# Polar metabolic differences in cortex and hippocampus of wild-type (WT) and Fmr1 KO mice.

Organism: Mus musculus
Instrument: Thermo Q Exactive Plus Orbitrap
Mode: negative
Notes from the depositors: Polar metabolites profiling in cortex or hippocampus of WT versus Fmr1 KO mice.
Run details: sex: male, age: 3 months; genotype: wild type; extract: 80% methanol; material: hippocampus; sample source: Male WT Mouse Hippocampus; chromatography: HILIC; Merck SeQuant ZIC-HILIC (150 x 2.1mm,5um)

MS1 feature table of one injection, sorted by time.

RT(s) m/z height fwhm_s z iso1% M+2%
636 89.026 5.7e4 7 - - -
636 94.028 5.5e4 14 - - -
636 186.078 5.0e4 13 - - -
637 457.050 2.7e5 10 1 16 -
637 643.117 7.1e4 16 1 26 -
638 76.969 6.2e5 14 - - -
638 102.055 4.7e5 23 - - -
638 149.008 1.1e5 19 - - -
638 341.109 8.2e4 21 - - -
638 281.004 7.0e4 19 - - -
638 254.913 6.7e4 20 - - -
638 145.086 5.7e4 62 - - -
638 338.066 1.1e5 15 1 16 -
639 519.052 4.0e5 14 1 15 7
639 209.030 2.9e5 23 - - -
639 374.997 1.1e5 17 1 12 -
639 613.035 6.3e4 16 1 18 -
639 398.955 6.3e4 17 - - -
640 337.000 1.0e5 14 - - -
641 115.075 3.4e5 25 - - -
641 175.998 2.5e5 20 - - -
641 132.867 1.5e5 36 - - -
641 567.067 1.3e5 19 1 19 -
641 871.176 1.1e5 13 - - -
641 118.997 1.1e5 13 - - -
642 427.005 4.4e5 15 1 13 5
642 134.864 7.6e4 35 - - -
642 162.957 6.7e4 94 - - -
642 190.035 5.2e4 16 - - -
642 273.038 1.3e5 17 - - -
642 313.004 5.3e4 19 - - -
644 165.040 4.1e5 22 - - -
644 505.061 8.3e4 17 - - -
645 254.991 1.3e5 30 - - -
645 143.034 1.2e5 27 - - -
645 709.122 9.1e4 23 - - -
645 99.044 7.9e4 20 - - -
645 89.026 5.4e4 6 - - -
645 116.034 5.4e4 38 - - -
645 615.145 8.4e4 16 - - -
647 187.024 1.6e5 26 - - -
647 122.035 1.3e5 16 - - -
647 163.061 1.1e5 16 - - -
647 136.050 1.1e5 16 - - -
647 118.040 1.1e5 16 - - -
647 150.066 9.3e4 9 - - -
647 108.019 8.8e4 19 - - -
647 133.051 8.8e4 14 - - -
647 186.078 7.8e4 16 - - -
647 175.062 7.6e4 16 - - -
647 107.043 6.8e4 16 - - -
647 107.024 6.4e4 6 - - -
647 149.046 6.1e4 10 - - -
647 246.062 5.4e4 16 - - -
647 237.026 5.0e4 8 - - -
647 272.089 2.7e5 22 - - -
648 226.941 5.7e5 26 - - -
648 334.026 6.5e4 19 - - -
648 343.050 5.7e4 10 - - -
648 633.127 3.2e5 23 1 26 10
648 333.028 1.2e5 19 2 22 -
649 667.065 6.0e5 19 1 33 48
649 306.067 3.8e5 19 2 26 -
649 156.935 2.4e5 17 - - -
649 322.930 1.6e5 16 1 15 7
649 687.107 1.2e5 19 - - -
649 779.129 7.2e4 14 - - -
649 152.534 6.9e4 22 - - -
649 147.067 6.0e4 10 - - -
649 154.086 5.1e4 52 - - -
650 236.023 4.7e5 16 - - -
650 304.061 1.7e5 18 - - -
650 338.049 1.1e5 20 - - -
650 474.059 8.7e4 16 - - -
650 376.913 6.5e4 13 - - -
651 148.963 5.3e5 17 - - -
651 96.959 2.0e5 9 - - -
651 308.978 1.5e5 25 - - -
651 324.919 1.0e5 26 - - -
651 338.005 1.0e5 26 - - -
651 671.058 6.3e4 20 - - -
651 917.480 6.1e4 23 - - -
651 296.008 5.3e4 35 - - -
651 246.941 1.4e5 14 - - -
652 211.001 8.4e4 30 - - -
653 443.000 6.3e4 10 - - -
654 148.051 1.4e5 17 - - -
654 293.534 1.4e5 17 - - -
654 206.030 6.5e4 14 - - -
654 219.051 6.0e4 16 - - -
654 95.024 5.4e4 17 - - -
654 124.050 5.3e4 10 - - -
654 114.018 5.2e4 29 - - -
654 420.092 5.8e4 14 - - -
655 87.007 3.5e5 36 - - -
655 329.028 7.8e4 16 - - -
655 276.021 6.6e4 14 - - -
655 359.002 9.1e4 13 - - -
657 302.065 8.5e4 14 - - -
657 162.066 7.0e4 14 - - -
657 213.078 5.7e4 30 - - -
658 229.046 2.4e5 32 1 12 -
660 88.987 3.9e5 14 - - -
660 247.057 3.5e5 20 1 11 -
660 264.943 2.2e5 7 - - -
660 259.013 1.3e5 14 - - -
660 176.926 7.7e4 10 - - -
660 554.123 7.4e4 17 - - -
660 113.034 6.8e4 46 - - -
660 237.099 7.1e4 17 - - -
661 85.028 4.1e5 10 - - -
661 482.961 2.2e5 14 1 10 -
661 180.521 1.6e5 17 - - -
661 150.041 5.8e4 20 - - -
661 158.924 5.6e4 17 - - -
661 125.096 5.1e4 56 - - -
661 561.977 7.9e4 16 - - -
661 296.982 5.5e4 10 - - -
662 191.009 2.7e5 12 - - -
662 463.999 1.5e5 15 - - -
662 885.043 1.1e5 12 1 24 -
662 168.990 1.1e5 23 - - -
662 782.014 7.4e4 14 - - -
662 519.994 6.2e4 16 - - -
662 220.504 6.1e4 7 - - -
662 265.955 5.5e4 16 - - -
662 153.091 5.0e4 38 - - -
663 294.993 2.9e5 28 - - -
663 463.986 1.5e5 19 1 29 17
663 282.084 7.0e4 14 - - -
664 372.985 1.1e5 9 - - -
664 282.953 1.0e5 13 - - -
664 194.936 8.2e4 25 - - -
664 174.936 8.1e4 27 - - -
667 85.028 6.2e5 6 - - -
667 175.061 1.1e5 6 - - -
667 147.066 1.1e5 7 - - -
667 190.993 8.3e4 4 - - -
667 404.044 7.3e4 29 - - -
667 119.024 7.0e4 6 - - -
667 917.479 6.2e4 20 - - -
667 137.035 5.9e4 7 - - -
667 362.919 5.2e4 13 - - -
667 88.003 5.0e4 49 - - -
667 144.056 4.9e4 6 - - -
667 336.016 2.6e5 17 - - -
667 406.992 6.6e4 12 - - -
668 102.055 4.8e5 19 - - -
668 191.028 4.5e5 25 - - -
668 194.927 4.3e5 16 - - -
668 191.006 1.5e5 17 - - -
668 190.932 1.1e5 10 - - -
668 539.984 1.1e5 13 - - -
668 436.956 7.1e4 14 - - -
668 74.992 6.8e4 43 - - -
668 100.039 5.8e4 75 - - -
670 191.026 4.0e5 25 - - -
670 190.999 1.1e5 6 - - -
670 621.038 1.0e5 20 1 26 -
670 154.998 9.2e4 25 - - -
670 191.034 9.0e4 9 - - -
670 130.997 9.0e4 20 - - -
670 191.041 6.9e4 4 - - -
670 194.027 6.0e4 26 - - -
670 113.012 5.3e4 25 - - -
671 79.956 1.3e5 25 - - -
671 986.752 1.1e5 9 - - -
671 363.035 6.3e4 16 - - -
673 76.969 6.4e5 4 - - -
673 85.028 5.8e5 6 - - -
673 625.186 3.8e5 17 1 23 -
673 121.028 2.8e5 83 - - -
673 931.877 1.6e5 4 - - -
673 118.941 7.0e4 17 - - -
673 126.988 7.0e4 16 - - -
673 230.999 5.4e4 6 - - -
673 372.971 5.3e4 33 - - -
674 147.029 3.1e5 30 - - -
674 98.955 2.3e5 20 - - -
674 931.822 2.1e5 6 - - -
674 212.988 2.1e5 17 - - -
674 358.055 8.1e4 14 - - -
674 238.127 6.2e4 98 - - -
674 698.613 5.2e4 4 - - -
674 432.971 3.1e5 20 - - -
675 798.464 1.3e5 7 - - -
675 208.534 1.3e5 19 - - -
675 931.654 1.3e5 7 - - -
675 174.011 1.2e5 20 - - -
675 128.070 9.3e4 22 - - -
675 882.722 9.0e4 6 - - -
675 293.997 7.5e4 27 - - -
675 140.965 6.7e4 20 - - -
677 107.035 4.8e5 12 - - -
677 109.039 3.6e5 25 - - -
677 163.062 1.6e5 16 - - -
677 121.051 1.5e5 23 - - -
677 986.516 1.4e5 16 - - -
677 986.575 1.1e5 13 - - -
677 187.144 1.0e5 20 - - -
